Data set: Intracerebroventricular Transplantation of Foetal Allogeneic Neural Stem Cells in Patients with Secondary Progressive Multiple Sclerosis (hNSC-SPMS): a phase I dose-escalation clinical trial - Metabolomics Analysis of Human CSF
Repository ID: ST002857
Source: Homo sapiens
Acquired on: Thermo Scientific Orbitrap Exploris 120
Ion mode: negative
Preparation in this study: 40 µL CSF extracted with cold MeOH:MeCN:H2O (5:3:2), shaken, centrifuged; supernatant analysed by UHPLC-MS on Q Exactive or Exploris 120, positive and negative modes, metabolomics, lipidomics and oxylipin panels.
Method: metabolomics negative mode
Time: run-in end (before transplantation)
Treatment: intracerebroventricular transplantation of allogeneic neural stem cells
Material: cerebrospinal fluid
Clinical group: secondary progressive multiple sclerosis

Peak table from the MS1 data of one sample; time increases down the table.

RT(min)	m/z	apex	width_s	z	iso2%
0.62	481.659	2.0e5	5	-	-
0.62	220.916	1.9e5	3	-	-
0.62	142.999	1.8e5	2	-	-
0.62	204.034	1.7e5	3	-	-
0.62	99.009	1.6e5	2	-	-
0.62	179.903	1.5e5	3	-	-
0.62	574.109	1.2e5	3	-	-
0.62	290.088	1.1e5	3	-	-
0.62	146.035	7.0e4	5	-	-
0.63	85.029	8.9e5	3	-	-
0.63	226.996	5.4e5	2	-	-
0.63	136.033	5.3e5	3	-	-
0.63	571.112	4.9e5	4	-	-
0.63	267.072	4.6e5	3	-	-
0.63	117.019	2.8e5	3	-	-
0.63	160.842	2.7e5	3	-	-
0.63	365.246	2.4e5	3	-	-
0.63	98.967	1.9e5	2	-	-
0.63	153.869	1.7e5	2	-	-
0.63	167.045	1.6e5	2	-	-
0.63	156.916	1.5e5	3	-	-
0.63	199.805	1.4e5	3	-	-
0.63	159.030	1.2e5	4	-	-
0.63	396.115	9.6e4	3	-	-
0.63	500.091	9.1e4	3	-	-
0.63	152.996	8.4e4	3	-	-
0.63	75.009	4.7e5	3	-	-
0.63	193.035	2.8e5	2	-	-
0.63	558.167	2.7e5	3	1	-
0.63	836.009	2.5e5	2	-	-
0.63	285.911	2.0e5	3	-	-
0.63	195.811	1.9e5	2	-	-
0.63	231.099	1.6e5	3	-	-
0.63	132.030	1.4e5	2	-	-
0.63	838.671	1.2e5	1	-	-
0.63	103.004	1.0e5	3	-	-
0.63	136.893	7.7e4	2	-	-
0.64	171.006	1.1e6	3	-	-
0.64	208.986	3.3e5	3	-	-
0.64	179.056	2.7e5	2	-	-
0.64	149.046	2.6e5	3	-	-
0.64	838.007	2.3e5	2	-	-
0.64	197.973	1.9e5	2	-	-
0.64	228.993	1.7e5	3	-	-
0.64	259.013	1.4e5	3	-	-
0.64	307.115	1.3e5	2	-	-
0.64	274.105	1.1e6	3	1	-
0.64	147.030	8.0e5	3	-	-
0.64	80.975	4.8e5	4	-	-
0.64	70.946	4.3e5	2	-	-
0.64	205.035	4.0e5	3	-	-
0.64	211.001	4.0e5	3	-	-
0.64	142.973	4.0e5	2	-	-
0.64	195.976	3.6e5	1	-	-
0.64	241.012	3.4e5	3	-	-
0.64	573.109	3.0e5	4	-	-
0.64	72.943	2.8e5	2	-	-
0.64	82.972	2.6e5	3	-	-
0.64	837.006	2.5e5	1	-	-
0.64	645.130	2.4e5	3	-	-
0.64	193.979	2.3e5	2	-	-
0.64	693.335	2.2e5	1	-	-
0.64	89.970	2.0e5	2	-	-
0.64	174.017	1.7e5	3	-	-
0.64	783.006	1.6e5	2	-	-
0.64	840.002	1.5e5	2	-	-
0.64	695.333	1.4e5	2	-	-
0.64	676.999	1.3e5	1	-	-
0.64	201.071	1.2e5	3	-	-
0.64	236.068	1.1e5	2	-	-
0.64	393.278	1.1e5	3	-	-
0.64	123.949	9.6e4	2	-	-
0.64	783.673	8.6e4	1	-	-
0.65	105.019	1.3e6	3	-	-
0.65	167.834	7.7e5	3	-	-
0.65	497.093	7.2e5	4	1	61
0.65	140.976	4.9e5	2	-	-
0.65	170.829	4.6e5	1	-	-
0.65	296.038	3.3e5	1	-	-
0.65	694.666	2.5e5	1	-	-
0.65	197.022	2.4e5	5	-	-
0.65	87.973	2.1e5	2	-	-
0.65	254.078	1.9e5	1	-	-
0.65	170.832	1.8e5	3	-	-
0.65	423.074	1.7e5	1	-	-
0.65	647.128	1.5e5	1	-	-
0.65	169.832	1.2e5	3	-	-
0.65	337.078	9.0e4	2	-	-
0.65	248.966	7.0e5	1	-	-
0.65	180.860	1.6e5	3	-	-
0.65	367.243	8.3e4	2	-	-
0.65	154.934	1.0e6	1	-	-
0.65	204.825	6.3e5	1	-	-
0.65	184.944	5.2e5	1	-	-
0.66	786.994	2.3e5	1	-	-
0.66	508.624	1.2e6	1	-	-
0.66	332.751	1.2e6	1	-	-
0.66	682.500	1.1e6	1	-	-
0.66	390.709	1.1e6	1	-	-
0.66	822.403	1.1e6	1	-	-
0.66	826.398	1.1e6	1	-	-
0.66	518.606	1.0e6	1	-	-
0.66	768.439	8.4e5	1	-	-
0.66	684.496	7.9e5	1	-	-
0.66	793.461	6.3e5	1	-	-
0.66	450.665	5.9e5	1	-	-
0.66	156.878	5.7e5	1	-	-
0.66	568.579	5.4e5	1	-	-
0.66	788.432	4.2e5	1	-	-
0.67	626.537	1.4e6	1	-	-
0.67	286.772	1.3e6	1	-	-
0.67	282.778	1.0e6	1	-	-
0.67	883.358	8.9e5	1	-	-
0.67	232.983	7.9e5	1	-	-
0.67	574.568	7.7e5	1	-	-
0.67	599.555	6.9e5	1	-	-
0.67	516.609	6.2e5	1	-	-
0.67	733.469	5.4e5	1	-	-
0.67	911.339	5.4e5	1	-	-
0.67	908.344	4.7e5	1	-	-
0.67	634.523	3.7e5	1	-	-
0.67	260.979	7.0e5	1	-	-
0.67	108.902	6.3e5	1	-	-
0.67	262.976	5.7e5	2	-	-
0.67	78.919	5.3e5	92	-	-
0.67	124.991	5.3e5	2	-	-
0.67	80.917	5.1e5	91	-	-
0.67	320.935	5.1e5	2	-	-
0.67	496.808	3.3e5	1	-	-
0.67	110.899	3.2e5	1	-	-
0.68	205.018	5.7e5	1	-	-
0.68	213.017	1.4e6	1	-	-
0.68	177.040	1.4e6	1	-	-
0.68	432.966	1.4e6	1	-	-
0.68	403.021	1.3e6	1	-	-
0.68	217.048	1.2e6	1	-	-
0.68	498.957	1.0e6	1	-	-
0.68	252.947	9.7e5	1	-	-
0.68	128.035	7.5e5	1	-	-
0.68	267.072	6.3e5	1	-	-
0.68	485.024	6.2e5	1	-	-
0.68	581.043	5.2e5	1	-	-
0.69	701.023	1.5e6	1	-	-
0.69	261.059	1.4e6	1	-	-
0.69	349.049	1.2e6	1	-	-
0.69	213.049	1.1e6	1	-	-
0.69	344.979	9.7e5	1	-	-
0.69	194.989	9.3e5	2	-	-
0.69	605.004	9.2e5	1	-	-
0.69	118.051	7.1e5	1	-	-
0.69	687.007	7.1e5	1	-	-
0.69	309.068	6.0e5	1	-	-
0.69	632.952	5.5e5	1	-	-
0.69	187.038	4.9e5	1	-	-
0.69	473.074	4.8e5	1	-	-
0.69	797.041	4.7e5	1	-	-
0.69	403.084	4.7e5	1	-	-
0.69	618.936	4.7e5	1	-	-
0.69	200.054	4.5e5	1	-	-
0.69	343.062	3.9e5	1	-	-
0.69	567.006	3.7e5	2	-	-
0.69	783.026	3.6e5	1	-	-
0.69	388.984	3.6e5	8	-	-
0.69	298.114	3.3e5	1	-	-
0.69	388.959	3.2e5	1	-	-
0.69	672.991	3.2e5	1	-	-
0.69	553.012	2.7e5	5	-	-
0.69	649.009	2.6e5	2	-	-
0.69	470.962	2.5e5	1	-	-
0.69	459.058	2.1e5	1	-	-
0.69	131.035	1.5e6	2	-	-
0.69	154.062	1.2e6	2	-	-
0.69	212.065	1.1e6	1	-	-
0.69	196.073	1.1e6	1	-	-
0.69	130.062	9.6e5	1	-	-
0.69	325.125	6.8e5	1	-	-
0.69	724.984	6.2e5	5	-	-
0.69	197.067	4.7e5	1	-	-
0.69	377.055	4.6e5	1	-	-
0.69	295.052	3.4e5	1	-	-
0.69	235.020	3.0e5	1	-	-
0.69	139.001	2.6e5	1	-	-
0.70	628.966	6.2e5	3	-	-
0.70	643.985	2.1e5	3	-	-
0.70	184.059	1.3e6	1	-	-
0.70	111.009	1.3e6	1	-	-
0.70	197.043	1.2e6	1	-	-
0.70	151.026	1.1e6	1	-	-
0.70	142.998	1.0e6	1	-	-
0.70	201.035	9.7e5	1	-	-
0.70	297.119	9.0e5	1	-	-
0.70	233.030	7.6e5	1	-	-
0.70	183.027	6.6e5	1	-	-
0.70	165.077	5.9e5	1	-	-
0.70	480.990	5.8e5	5	-	-
0.70	444.084	5.1e5	1	-	-
0.70	337.015	5.1e5	1	-	-
0.70	157.087	4.5e5	1	-	-
0.70	245.064	4.3e5	1	-	-
0.70	177.023	3.1e5	1	-	-
